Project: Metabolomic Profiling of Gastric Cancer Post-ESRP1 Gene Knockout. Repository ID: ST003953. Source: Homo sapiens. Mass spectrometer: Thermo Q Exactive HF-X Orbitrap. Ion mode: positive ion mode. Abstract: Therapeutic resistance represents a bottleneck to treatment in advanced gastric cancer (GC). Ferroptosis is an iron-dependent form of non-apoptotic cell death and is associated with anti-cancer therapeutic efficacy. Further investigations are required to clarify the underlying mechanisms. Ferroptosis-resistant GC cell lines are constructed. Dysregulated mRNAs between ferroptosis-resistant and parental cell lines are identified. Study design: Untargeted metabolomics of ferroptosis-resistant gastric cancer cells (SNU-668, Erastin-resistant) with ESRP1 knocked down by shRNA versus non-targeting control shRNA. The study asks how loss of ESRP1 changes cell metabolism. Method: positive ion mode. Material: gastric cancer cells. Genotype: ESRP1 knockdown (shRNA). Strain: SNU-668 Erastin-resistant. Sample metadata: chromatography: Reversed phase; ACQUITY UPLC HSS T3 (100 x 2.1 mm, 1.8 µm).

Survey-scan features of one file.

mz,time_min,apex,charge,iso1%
83.5364,3.13,5.6e6,-,-
138.0490,3.13,1.2e6,-,-
172.0966,3.14,1.4e6,-,-
114.0876,3.14,8.8e5,-,-
102.0916,3.15,1.0e7,-,-
100.0247,3.15,8.8e6,1,3
84.0783,3.15,2.0e6,-,-
88.0761,3.15,6.6e6,-,-
73.5323,3.18,1.0e7,-,-
353.2048,3.19,3.1e6,2,37
139.0306,3.19,1.3e6,-,-
114.0736,3.19,9.2e6,1,5
251.6647,3.19,2.8e6,2,30
156.0572,3.19,1.9e6,-,-
190.0894,3.20,1.8e6,-,-
563.6078,3.20,1.1e6,3,80
110.0089,3.21,1.4e7,-,-
132.1019,3.21,1.3e7,-,-
73.5323,3.21,1.1e7,-,-
103.1120,3.21,7.6e6,-,-
388.2533,3.21,1.3e6,-,-
85.0848,3.22,1.1e7,-,-
82.0143,3.22,6.3e6,-,-
354.2378,3.22,1.7e6,1,23
95.0495,3.22,1.1e6,-,-
265.1541,3.22,8.9e5,-,-
100.0247,3.23,8.6e6,-,-
88.0761,3.23,6.4e6,-,-
549.2788,3.23,1.1e6,2,62
103.1120,3.24,8.4e6,-,-
320.1234,3.24,4.7e6,1,18
88.0761,3.25,5.7e6,-,-
84.0961,3.25,1.5e6,-,-
252.1750,3.25,1.0e6,-,-
450.7599,3.26,7.9e5,2,65
83.5364,3.26,7.5e6,-,-
84.0669,3.26,1.8e6,-,-
486.2547,3.26,9.3e5,-,-
85.0847,3.27,1.2e7,-,-
100.0247,3.27,8.4e6,-,-
102.0916,3.28,9.9e6,-,-
74.0327,3.28,1.6e6,-,-
84.0952,3.30,1.8e6,-,-
277.6183,3.30,1.4e6,2,46
133.1049,3.30,1.2e6,-,-
532.2603,3.30,6.7e6,1,28
124.0411,3.30,1.5e6,-,-
118.0350,3.30,1.1e6,-,-
114.0736,3.31,9.6e6,1,5
81.0704,3.31,2.7e6,-,-
446.2598,3.31,1.1e6,1,33
503.9623,3.33,1.2e6,3,53
275.1418,3.33,1.3e7,1,12
289.1615,3.33,9.6e5,-,-
83.5364,3.34,6.7e6,-,-
84.0670,3.34,1.9e6,-,-
103.1120,3.35,7.7e6,-,-
74.0327,3.35,1.8e6,-,-
360.2120,3.35,1.4e6,1,24
433.2469,3.36,7.6e5,-,-
432.2794,3.37,1.1e6,-,-
222.1121,3.38,2.4e6,-,-
373.2131,3.38,9.7e5,-,-
384.1975,3.38,9.3e5,-,-
745.4185,3.38,8.3e5,-,-
396.7209,3.39,1.7e6,2,32
190.0895,3.40,1.8e6,-,-
95.0494,3.40,1.0e6,-,-
73.5324,3.41,1.1e7,-,-
245.1855,3.41,2.2e6,1,14
103.1120,3.42,7.6e6,-,-
88.0761,3.44,6.7e6,-,-
95.0442,3.44,5.9e6,-,-
102.0917,3.44,9.5e6,-,-
84.0782,3.44,1.9e6,-,-
262.0556,3.44,1.3e6,-,-
216.0628,3.44,8.2e5,-,-
280.0660,3.44,7.8e5,-,-
194.0810,3.45,8.5e6,1,12
288.1911,3.45,7.9e5,-,-
396.1756,3.47,1.1e6,-,-
88.0761,3.48,7.0e6,-,-
105.0035,3.48,4.1e6,-,-
117.9906,3.48,1.3e6,-,-
100.0247,3.48,1.0e7,-,-
103.1120,3.48,8.4e6,-,-
95.0442,3.48,6.3e6,-,-
73.5323,3.49,1.1e7,-,-
82.0143,3.49,8.0e6,-,-
103.5608,3.50,7.4e6,-,-
74.0328,3.50,1.8e6,-,-
187.1439,3.50,9.8e5,-,-
181.1013,3.50,7.7e5,-,-
73.5323,3.51,1.3e7,-,-
114.0735,3.51,9.4e6,1,6
84.0841,3.51,1.9e6,-,-
84.0950,3.51,1.8e6,-,-
425.2239,3.51,1.3e6,-,-
104.0611,3.51,1.0e6,-,-
100.0247,3.51,9.3e6,-,-
